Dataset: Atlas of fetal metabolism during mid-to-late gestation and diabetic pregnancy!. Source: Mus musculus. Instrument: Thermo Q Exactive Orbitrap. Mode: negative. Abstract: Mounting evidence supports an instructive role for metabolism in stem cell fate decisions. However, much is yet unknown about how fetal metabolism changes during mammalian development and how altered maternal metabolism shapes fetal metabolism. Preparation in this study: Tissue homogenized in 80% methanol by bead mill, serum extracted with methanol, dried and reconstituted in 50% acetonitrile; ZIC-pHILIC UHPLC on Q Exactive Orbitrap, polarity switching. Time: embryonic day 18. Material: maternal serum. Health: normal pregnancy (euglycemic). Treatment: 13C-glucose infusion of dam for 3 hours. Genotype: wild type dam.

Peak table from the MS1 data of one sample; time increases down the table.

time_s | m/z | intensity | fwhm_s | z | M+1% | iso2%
166 | 176.0371 | 1.6e5 | 47 | - | - | -
166 | 263.0581 | 1.2e5 | 53 | - | - | -
166 | 87.0522 | 3.3e4 | 41 | - | - | -
166 | 235.1171 | 2.8e4 | 40 | - | - | -
166 | 312.0097 | 2.4e4 | 44 | - | - | -
166 | 328.1207 | 2.0e4 | 19 | - | - | -
169 | 361.0442 | 1.2e5 | 56 | - | - | -
169 | 122.9659 | 8.3e4 | 136 | - | - | -
169 | 174.0214 | 4.1e4 | 44 | - | - | -
169 | 87.0347 | 3.9e4 | 38 | - | - | -
169 | 175.0958 | 3.5e4 | 66 | - | - | -
169 | 138.9398 | 2.6e4 | 95 | - | - | -
169 | 508.1689 | 2.2e4 | 16 | - | - | -
169 | 165.0305 | 1.9e4 | 13 | - | - | -
169 | 191.0907 | 1.9e4 | 47 | - | - | -
169 | 168.0287 | 1.7e4 | 35 | - | - | -
169 | 87.0462 | 1.5e4 | 13 | - | - | -
172 | 142.0492 | 4.1e5 | 47 | 1 | 7 | -
172 | 231.0761 | 1.8e5 | 44 | - | - | -
172 | 367.0798 | 1.5e5 | 19 | - | - | -
172 | 144.0107 | 1.4e5 | 47 | - | - | -
172 | 100.0210 | 1.1e5 | 44 | - | - | -
172 | 113.0339 | 4.9e4 | 38 | - | - | -
172 | 417.1171 | 4.1e4 | 50 | - | - | -
172 | 199.0166 | 4.0e4 | 22 | - | - | -
172 | 124.9743 | 3.6e4 | 22 | - | - | -
172 | 413.1367 | 3.5e4 | 28 | - | - | -
172 | 125.0227 | 2.4e4 | 54 | - | - | -
172 | 273.0287 | 2.3e4 | 41 | - | - | -
172 | 191.0808 | 2.2e4 | 28 | - | - | -
172 | 416.9460 | 1.9e4 | 35 | - | - | -
175 | 188.0007 | 3.7e5 | 22 | - | - | -
175 | 182.9544 | 8.8e4 | 83 | - | - | -
175 | 298.9552 | 7.6e4 | 38 | - | - | -
175 | 96.9585 | 7.3e4 | 28 | - | - | -
175 | 138.0543 | 5.5e4 | 51 | - | - | -
175 | 224.0314 | 4.6e4 | 28 | - | - | -
175 | 336.0778 | 4.5e4 | 25 | - | - | -
175 | 164.9821 | 3.3e4 | 35 | - | - | -
175 | 275.0484 | 3.0e4 | 35 | - | - | -
175 | 87.0221 | 3.0e4 | 28 | - | - | -
175 | 290.0279 | 3.0e4 | 83 | - | - | -
175 | 228.9305 | 1.8e4 | 35 | - | - | -
175 | 125.9892 | 1.8e4 | 12 | - | - | -
175 | 264.0241 | 1.5e4 | 12 | - | - | -
175 | 192.0319 | 1.4e4 | 25 | - | - | -
178 | 199.0596 | 1.1e5 | 22 | - | - | -
178 | 137.0339 | 1.1e5 | 41 | - | - | -
178 | 155.0696 | 1.0e5 | 22 | - | - | -
178 | 177.0212 | 7.4e4 | 35 | - | - | -
178 | 154.0618 | 7.0e4 | 16 | - | - | -
178 | 211.0360 | 5.5e4 | 47 | - | - | -
178 | 166.9557 | 3.4e4 | 136 | - | - | -
178 | 204.9798 | 3.3e4 | 16 | - | - | -
178 | 284.0875 | 3.1e4 | 41 | - | - | -
178 | 401.0641 | 2.8e4 | 12 | - | - | -
178 | 140.9764 | 2.8e4 | 86 | - | - | -
178 | 253.0850 | 2.2e4 | 92 | - | - | -
181 | 119.0697 | 2.3e5 | 35 | - | - | -
181 | 186.0545 | 7.7e4 | 45 | - | - | -
181 | 283.0811 | 3.7e4 | 70 | - | - | -
181 | 204.9117 | 2.5e4 | 70 | - | - | -
181 | 215.0458 | 2.2e4 | 89 | - | - | -
181 | 169.0161 | 2.2e4 | 19 | - | - | -
181 | 229.1179 | 2.1e4 | 47 | - | - | -
181 | 355.0962 | 2.0e4 | 57 | - | - | -
181 | 430.1234 | 1.9e4 | 19 | - | - | -
184 | 227.0659 | 2.0e5 | 32 | 1 | 11 | -
184 | 353.0643 | 1.6e5 | 25 | 1 | 14 | -
184 | 255.0870 | 2.2e4 | 45 | - | - | -
184 | 438.1529 | 2.0e4 | 19 | - | - | -
184 | 326.1053 | 1.8e4 | 28 | - | - | -
187 | 233.0111 | 6.9e4 | 35 | - | - | -
187 | 151.0148 | 6.0e4 | 48 | - | - | -
187 | 362.0648 | 5.6e4 | 22 | - | - | -
187 | 290.0617 | 4.6e4 | 35 | - | - | -
187 | 162.0213 | 3.9e4 | 44 | - | - | -
187 | 152.0447 | 3.5e4 | 41 | - | - | -
187 | 249.0480 | 3.2e4 | 25 | - | - | -
187 | 167.0449 | 2.9e4 | 80 | - | - | -
187 | 307.9554 | 2.7e4 | 22 | - | - | -
187 | 311.0484 | 1.7e4 | 16 | - | - | -
187 | 397.1708 | 1.5e4 | 13 | - | - | -
191 | 298.9120 | 6.2e4 | 108 | - | - | -
191 | 188.9378 | 4.5e4 | 95 | - | - | -
191 | 445.0762 | 4.3e4 | 25 | - | - | -
191 | 197.9617 | 3.6e4 | 29 | - | - | -
191 | 272.0175 | 2.7e4 | 54 | - | - | -
191 | 320.8939 | 2.3e4 | 76 | - | - | -
191 | 203.9957 | 1.9e4 | 22 | - | - | -
191 | 180.0650 | 1.9e4 | 80 | - | - | -
191 | 266.0094 | 1.7e4 | 61 | - | - | -
191 | 100.0387 | 1.5e4 | 58 | - | - | -
191 | 392.0297 | 1.5e4 | 44 | - | - | -
194 | 227.9957 | 1.7e5 | 29 | - | - | -
194 | 203.0006 | 8.5e4 | 26 | - | - | -
194 | 276.9302 | 7.0e4 | 152 | - | - | -
194 | 432.1390 | 6.0e4 | 22 | - | - | -
194 | 103.0661 | 5.6e4 | 19 | - | - | -
194 | 220.9348 | 4.2e4 | 111 | - | - | -
194 | 204.0965 | 4.2e4 | 35 | - | - | -
194 | 266.0398 | 4.0e4 | 29 | - | - | -
194 | 204.1435 | 3.6e4 | 22 | - | - | -
194 | 182.9443 | 3.5e4 | 22 | - | - | -
194 | 153.0306 | 3.2e4 | 41 | - | - | -
194 | 213.0104 | 2.9e4 | 25 | - | - | -
194 | 242.0212 | 2.4e4 | 19 | - | - | -
194 | 410.0399 | 2.0e4 | 89 | - | - | -
194 | 393.1082 | 1.9e4 | 19 | - | - | -
194 | 404.0263 | 1.9e4 | 23 | - | - | -
194 | 230.9848 | 1.7e4 | 73 | - | - | -
194 | 297.9157 | 1.6e4 | 80 | - | - | -
194 | 437.1338 | 1.6e4 | 13 | - | - | -
194 | 239.1275 | 1.5e4 | 29 | - | - | -
194 | 103.0529 | 1.5e4 | 19 | - | - | -
197 | 226.0471 | 1.6e5 | 26 | 1 | 11 | -
197 | 259.0130 | 1.3e5 | 58 | - | - | -
197 | 415.1525 | 8.8e4 | 29 | - | - | -
197 | 115.0019 | 8.2e4 | 26 | - | - | -
197 | 103.0262 | 6.9e4 | 22 | - | - | -
197 | 378.0300 | 6.4e4 | 22 | - | - | -
197 | 390.9672 | 5.0e4 | 35 | - | - | -
197 | 215.1022 | 4.4e4 | 58 | - | - | -
197 | 252.0864 | 2.4e4 | 51 | - | - | -
197 | 358.8786 | 2.0e4 | 64 | - | - | -
197 | 134.9713 | 1.9e4 | 70 | - | - | -
197 | 409.1385 | 1.8e4 | 16 | - | - | -
197 | 235.9523 | 1.8e4 | 22 | - | - | -
197 | 335.9004 | 1.6e4 | 45 | - | - | -
197 | 353.1953 | 1.6e4 | 32 | - | - | -
197 | 232.1178 | 1.5e4 | 39 | - | - | -
200 | 222.0757 | 1.9e5 | 51 | 1 | 12 | -
200 | 182.9348 | 1.3e5 | 67 | - | - | -
200 | 182.9548 | 9.1e4 | 111 | - | - | -
200 | 158.0595 | 4.0e4 | 35 | - | - | -
200 | 203.9888 | 3.2e4 | 23 | - | - | -
200 | 411.0877 | 1.5e4 | 35 | - | - | -
200 | 219.9385 | 1.4e4 | 32 | - | - | -
204 | 198.9527 | 1.1e5 | 161 | - | - | -
204 | 182.8971 | 1.1e5 | 86 | - | - | -
204 | 183.0260 | 7.3e4 | 16 | - | - | -
204 | 136.9896 | 4.5e4 | 36 | - | - | -
204 | 184.8927 | 3.5e4 | 161 | - | - | -
204 | 133.0505 | 3.2e4 | 74 | - | - | -
204 | 184.9515 | 3.0e4 | 127 | - | - | -
204 | 186.0389 | 2.2e4 | 26 | - | - | -
204 | 94.9546 | 2.0e4 | 51 | - | - | -
204 | 204.0860 | 2.0e4 | 32 | - | - | -
204 | 265.1465 | 1.5e4 | 20 | - | - | -
204 | 116.0489 | 1.4e4 | 19 | - | - | -
207 | 212.0327 | 1.1e5 | 23 | - | - | -
207 | 107.0485 | 5.5e4 | 39 | - | - | -
207 | 194.9044 | 3.4e4 | 102 | - | - | -
207 | 197.9563 | 3.3e4 | 108 | - | - | -
207 | 134.0455 | 2.1e4 | 92 | - | - | -
207 | 151.0054 | 1.9e4 | 48 | - | - | -
207 | 134.0066 | 1.9e4 | 45 | - | - | -
207 | 181.0852 | 1.6e4 | 39 | - | - | -
210 | 423.0883 | 2.4e5 | 26 | 1 | 17 | 8
210 | 440.0746 | 2.2e5 | 20 | 1 | 17 | -
210 | 212.0359 | 1.6e5 | 32 | - | - | -
210 | 211.9694 | 1.4e5 | 23 | - | - | -
210 | 207.0859 | 1.2e5 | 39 | 1 | 19 | -
210 | 273.9756 | 8.8e4 | 23 | - | - | -
210 | 212.0094 | 6.6e4 | 29 | - | - | -
210 | 489.9387 | 5.8e4 | 20 | - | - | -
210 | 212.0144 | 4.8e4 | 20 | - | - | -
210 | 463.9426 | 4.6e4 | 16 | - | - | -
210 | 439.0558 | 4.0e4 | 20 | - | - | -
210 | 658.0791 | 4.0e4 | 16 | - | - | -
210 | 211.9608 | 3.8e4 | 20 | - | - | -
210 | 182.9735 | 3.6e4 | 79 | - | - | -
210 | 483.0626 | 3.5e4 | 19 | - | - | -
210 | 212.0424 | 3.1e4 | 16 | - | - | -
210 | 263.0380 | 2.8e4 | 42 | - | - | -
210 | 454.0903 | 2.4e4 | 13 | - | - | -
210 | 431.1106 | 2.4e4 | 13 | - | - | -
210 | 138.9858 | 2.4e4 | 80 | - | - | -
210 | 114.0180 | 1.8e4 | 83 | - | - | -
210 | 256.0925 | 1.6e4 | 26 | - | - | -
210 | 137.9389 | 1.6e4 | 32 | - | - | -
210 | 72.9681 | 1.4e4 | 29 | - | - | -
213 | 132.0108 | 4.1e5 | 39 | - | - | -
213 | 446.9916 | 3.3e5 | 20 | 1 | 17 | -
213 | 233.9828 | 2.9e5 | 26 | 1 | 11 | -
213 | 90.0172 | 2.5e5 | 32 | - | - | -
213 | 385.9658 | 1.9e5 | 20 | 1 | 16 | 11
213 | 79.9553 | 1.2e5 | 42 | - | - | -
213 | 425.0100 | 8.5e4 | 16 | - | - | -
213 | 122.0230 | 6.8e4 | 48 | - | - | -
213 | 507.9487 | 5.3e4 | 23 | - | - | -
213 | 434.0375 | 4.8e4 | 16 | - | - | -
213 | 103.0020 | 4.7e4 | 98 | - | - | -
213 | 462.9656 | 4.4e4 | 20 | - | - | -
213 | 249.9569 | 3.7e4 | 29 | - | - | -
213 | 445.0693 | 3.1e4 | 20 | - | - | -
213 | 135.9434 | 2.9e4 | 256 | - | - | -
213 | 636.0962 | 2.3e4 | 13 | - | - | -
213 | 289.9495 | 2.1e4 | 23 | - | - | -
213 | 269.0782 | 1.9e4 | 61 | - | - | -
213 | 257.0766 | 1.6e4 | 36 | - | - | -
213 | 195.0317 | 1.5e4 | 29 | - | - | -
217 | 182.9708 | 9.3e4 | 157 | - | - | -
217 | 212.0840 | 8.6e4 | 23 | - | - | -
217 | 212.9999 | 5.8e4 | 26 | - | - | -
217 | 401.0437 | 3.2e4 | 26 | - | - | -
217 | 315.0014 | 2.6e4 | 13 | - | - | -
217 | 339.9467 | 2.6e4 | 20 | - | - | -
217 | 184.9680 | 2.2e4 | 45 | - | - | -
217 | 121.0642 | 1.6e4 | 29 | - | - | -
220 | 402.0116 | 4.7e5 | 23 | 1 | 19 | -
220 | 115.0019 | 7.7e4 | 32 | - | - | -
220 | 153.0176 | 4.2e4 | 26 | - | - | -
220 | 185.0257 | 3.5e4 | 83 | - | - | -
220 | 200.0013 | 2.8e4 | 74 | - | - | -
220 | 456.0195 | 2.5e4 | 16 | - | - | -
220 | 409.0099 | 2.2e4 | 19 | - | - | -
220 | 275.9338 | 2.2e4 | 73 | - | - | -
220 | 324.0013 | 2.1e4 | 16 | - | - | -
220 | 111.0071 | 1.8e4 | 70 | - | - | -
220 | 443.0657 | 1.5e4 | 13 | - | - | -
220 | 253.1068 | 1.5e4 | 61 | - | - | -
220 | 142.0856 | 1.5e4 | 32 | - | - | -
223 | 165.0541 | 1.6e5 | 38 | - | - | -
223 | 171.0759 | 7.7e4 | 54 | - | - | -
223 | 407.0131 | 6.7e4 | 23 | - | - | -
223 | 119.0485 | 4.1e4 | 41 | - | - | -
223 | 215.0656 | 3.4e4 | 118 | - | - | -
223 | 432.1159 | 3.3e4 | 44 | - | - | -
223 | 219.0860 | 3.2e4 | 55 | - | - | -
223 | 538.0681 | 3.0e4 | 16 | - | - | -
223 | 394.9931 | 3.0e4 | 48 | - | - | -
223 | 112.0386 | 2.5e4 | 93 | - | - | -
223 | 171.0396 | 2.1e4 | 55 | - | - | -
223 | 130.0210 | 1.9e4 | 32 | - | - | -
223 | 225.0863 | 1.6e4 | 29 | - | - | -
226 | 221.0287 | 1.9e5 | 41 | 1 | 10 | -
226 | 300.9856 | 4.6e4 | 16 | - | - | -
226 | 131.0526 | 3.9e4 | 38 | - | - | -
226 | 449.0235 | 3.5e4 | 19 | - | - | -
226 | 561.0427 | 3.4e4 | 23 | - | - | -
226 | 423.9935 | 2.8e4 | 19 | - | - | -
226 | 199.9523 | 1.5e4 | 48 | - | - | -
229 | 379.0136 | 3.2e5 | 19 | 1 | 18 | -
229 | 161.0074 | 2.1e5 | 32 | - | - | -
229 | 110.9740 | 1.5e5 | 25 | - | - | -
229 | 71.0122 | 1.4e5 | 63 | - | - | -
229 | 164.0006 | 1.1e5 | 32 | - | - | -
229 | 411.0397 | 6.7e4 | 23 | - | - | -
229 | 130.0645 | 6.5e4 | 35 | - | - | -
229 | 370.9531 | 4.3e4 | 25 | - | - | -
229 | 400.0900 | 4.2e4 | 28 | - | - | -
229 | 256.1540 | 3.9e4 | 16 | - | - | -
229 | 479.1216 | 1.9e4 | 45 | - | - | -
229 | 260.1278 | 1.5e4 | 73 | - | - | -
233 | 103.0103 | 3.6e5 | 13 | 1 | 7 | -
233 | 356.0276 | 3.0e5 | 22 | 1 | 14 | -
233 | 103.0236 | 1.5e5 | 13 | - | - | -
233 | 258.9199 | 1.1e5 | 149 | - | - | -
233 | 210.9846 | 6.1e4 | 32 | - | - | -
233 | 184.9883 | 4.3e4 | 45 | - | - | -
233 | 180.0320 | 4.2e4 | 57 | - | - | -
233 | 166.0397 | 3.5e4 | 32 | - | - | -
233 | 182.9749 | 3.5e4 | 57 | - | - | -
233 | 165.9592 | 2.9e4 | 22 | - | - | -
233 | 326.1229 | 2.7e4 | 51 | - | - | -
233 | 135.0282 | 2.5e4 | 29 | - | - | -
233 | 250.9771 | 2.0e4 | 16 | - | - | -
233 | 236.1723 | 1.4e4 | 48 | - | - | -
236 | 130.0492 | 4.4e5 | 48 | - | - | -
236 | 185.0118 | 3.6e5 | 44 | 2 | 16 | -
236 | 103.0345 | 2.8e5 | 16 | - | - | -
236 | 371.0322 | 2.6e5 | 47 | 1 | 19 | -
236 | 218.1019 | 2.6e5 | 64 | 1 | 11 | -
236 | 181.0255 | 2.1e5 | 60 | - | - | -
236 | 339.9813 | 1.1e5 | 32 | - | - | -
236 | 190.0163 | 1.1e5 | 35 | - | - | -
236 | 100.0025 | 8.8e4 | 32 | - | - | -
236 | 72.9915 | 8.1e4 | 32 | - | - | -
236 | 239.9958 | 4.9e4 | 32 | - | - | -
236 | 257.9234 | 2.7e4 | 127 | - | - | -
236 | 362.9677 | 2.5e4 | 22 | - | - | -
236 | 373.0523 | 2.4e4 | 16 | - | - | -
236 | 221.0043 | 2.2e4 | 35 | - | - | -
236 | 222.9902 | 1.8e4 | 16 | - | - | -
239 | 182.9363 | 1.4e5 | 22 | - | - | -
239 | 147.0645 | 1.3e5 | 44 | - | - | -
239 | 215.0717 | 1.1e5 | 22 | - | - | -
239 | 120.0108 | 8.4e4 | 22 | - | - | -
239 | 139.0496 | 7.5e4 | 38 | - | - | -
239 | 202.0706 | 3.9e4 | 44 | - | - | -
239 | 377.1037 | 3.7e4 | 32 | - | - | -
239 | 94.9688 | 3.1e4 | 92 | - | - | -
239 | 417.9585 | 2.9e4 | 19 | - | - | -
239 | 544.9965 | 1.8e4 | 19 | - | - | -
242 | 103.0456 | 1.9e5 | 19 | - | - | -
242 | 239.0909 | 8.2e4 | 54 | - | - | -
242 | 190.0704 | 8.0e4 | 44 | - | - | -
242 | 184.9664 | 6.7e4 | 73 | - | - | -
242 | 235.0711 | 5.8e4 | 19 | - | - | -
242 | 177.0751 | 4.9e4 | 54 | - | - | -
242 | 166.0309 | 3.0e4 | 28 | - | - | -
242 | 166.1093 | 2.8e4 | 243 | - | - | -
242 | 289.1391 | 2.8e4 | 28 | - | - | -
242 | 208.9745 | 2.7e4 | 29 | - | - | -
242 | 165.9958 | 2.7e4 | 60 | - | - | -
242 | 148.0597 | 2.7e4 | 38 | - | - | -
242 | 181.1135 | 2.6e4 | 16 | - | - | -
242 | 354.9904 | 2.4e4 | 38 | - | - | -
242 | 305.0545 | 1.9e4 | 32 | - | - | -
242 | 277.9300 | 1.9e4 | 64 | - | - | -
245 | 103.0113 | 4.7e5 | 19 | - | - | -
245 | 196.0269 | 3.8e5 | 38 | 1 | 10 | -
245 | 103.0348 | 3.3e5 | 31 | - | - | -
245 | 183.0411 | 1.9e5 | 44 | - | - | -
245 | 298.1046 | 1.4e5 | 51 | - | - | -
245 | 103.0319 | 1.3e5 | 28 | - | - | -
245 | 103.0303 | 9.5e4 | 35 | - | - | -
245 | 183.0297 | 8.5e4 | 19 | - | - | -
245 | 292.1388 | 7.2e4 | 38 | - | - | -
245 | 163.0384 | 5.9e4 | 35 | - | - | -
245 | 203.0310 | 5.6e4 | 32 | - | - | -
245 | 216.0861 | 5.1e4 | 47 | - | - | -
245 | 296.0984 | 5.0e4 | 38 | - | - | -
245 | 392.1363 | 5.0e4 | 32 | - | - | -
245 | 410.0855 | 4.1e4 | 25 | - | - | -
245 | 353.0319 | 4.0e4 | 28 | - | - | -
245 | 248.0527 | 4.0e4 | 25 | - | - | -
245 | 165.9922 | 3.9e4 | 25 | - | - | -
245 | 179.0099 | 3.4e4 | 35 | - | - | -
245 | 298.1586 | 3.4e4 | 38 | - | - | -
245 | 218.9952 | 3.4e4 | 25 | - | - | -
245 | 165.0674 | 3.3e4 | 12 | - | - | -
245 | 215.1273 | 3.2e4 | 57 | - | - | -
245 | 194.9383 | 2.3e4 | 92 | - | - | -
245 | 215.0547 | 1.8e4 | 22 | - | - | -
248 | 103.0491 | 5.1e5 | 12 | - | - | -
248 | 89.0195 | 3.5e5 | 19 | - | - | -
248 | 338.0353 | 2.1e5 | 34 | 1 | 14 | -
248 | 147.0433 | 1.3e5 | 25 | - | - | -
248 | 89.0177 | 1.2e5 | 44 | - | - | -
248 | 272.9642 | 9.0e4 | 22 | - | - | -
248 | 164.0921 | 7.7e4 | 25 | - | - | -
248 | 355.0141 | 6.8e4 | 34 | - | - | -
248 | 164.0563 | 6.4e4 | 35 | - | - | -
248 | 178.0163 | 6.3e4 | 38 | - | - | -
248 | 351.1307 | 5.8e4 | 19 | - | - | -
248 | 258.9142 | 5.3e4 | 16 | - | - | -
248 | 243.0608 | 4.9e4 | 35 | - | - | -
248 | 377.1403 | 4.1e4 | 152 | - | - | -
248 | 412.1010 | 4.0e4 | 25 | - | - | -
248 | 225.1118 | 3.9e4 | 70 | - | - | -
248 | 353.1134 | 3.7e4 | 19 | - | - | -
248 | 279.0666 | 3.5e4 | 22 | - | - | -
248 | 161.0632 | 3.2e4 | 41 | - | - | -
248 | 150.0213 | 3.0e4 | 32 | - | - | -
248 | 181.0754 | 2.5e4 | 25 | - | - | -
248 | 188.0549 | 2.4e4 | 105 | - | - | -
248 | 312.0711 | 2.2e4 | 28 | - | - | -
248 | 392.0299 | 1.9e4 | 38 | - | - | -
248 | 94.9911 | 1.7e4 | 41 | - | - | -
251 | 103.0658 | 4.4e5 | 32 | - | - | -
251 | 103.0104 | 3.9e5 | 19 | - | - | -
251 | 84.9496 | 2.4e5 | 25 | - | - | -
251 | 329.0376 | 2.3e5 | 22 | - | - | -
251 | 200.0596 | 2.1e5 | 25 | 1 | 15 | 57
251 | 256.9180 | 1.6e5 | 22 | - | - | -
251 | 327.0220 | 1.4e5 | 22 | - | - | -
251 | 331.0345 | 7.7e4 | 19 | - | - | -
251 | 336.8969 | 6.6e4 | 118 | - | - | -
251 | 329.0193 | 5.0e4 | 19 | - | - | -
251 | 408.1391 | 4.0e4 | 22 | - | - | -
251 | 182.9956 | 4.0e4 | 86 | - | - | -
251 | 294.0403 | 3.9e4 | 19 | - | - | -
251 | 299.1234 | 2.6e4 | 19 | - | - | -
251 | 185.1168 | 2.4e4 | 70 | - | - | -
251 | 350.1073 | 2.0e4 | 19 | - | - | -
255 | 206.0451 | 1.4e5 | 177 | - | - | -
255 | 133.0486 | 8.3e4 | 44 | - | - | -
255 | 410.1548 | 8.1e4 | 28 | - | - | -
255 | 115.0018 | 7.8e4 | 25 | - | - | -
255 | 164.0136 | 5.1e4 | 25 | - | - | -
255 | 203.0697 | 4.7e4 | 25 | - | - | -
255 | 182.9286 | 4.5e4 | 28 | - | - | -
255 | 267.0584 | 3.6e4 | 32 | - | - | -
255 | 328.0438 | 3.2e4 | 38 | - | - | -
255 | 152.0700 | 2.9e4 | 198 | - | - | -
255 | 317.0154 | 2.9e4 | 32 | - | - | -
255 | 427.1334 | 2.8e4 | 22 | - | - | -
255 | 225.0865 | 2.7e4 | 38 | - | - | -
255 | 133.0297 | 2.6e4 | 35 | - | - | -
255 | 210.0790 | 2.2e4 | 105 | - | - | -
258 | 92.0421 | 3.7e5 | 29 | - | - | -
258 | 89.0110 | 3.5e5 | 16 | - | - | -
258 | 89.0171 | 2.7e5 | 25 | - | - | -
258 | 92.0091 | 2.6e5 | 29 | - | - | -
258 | 89.0283 | 2.1e5 | 19 | - | - | -
258 | 239.0386 | 1.1e5 | 32 | - | - | -
258 | 174.0391 | 8.6e4 | 32 | - | - | -
258 | 103.0540 | 7.5e4 | 28 | - | - | -
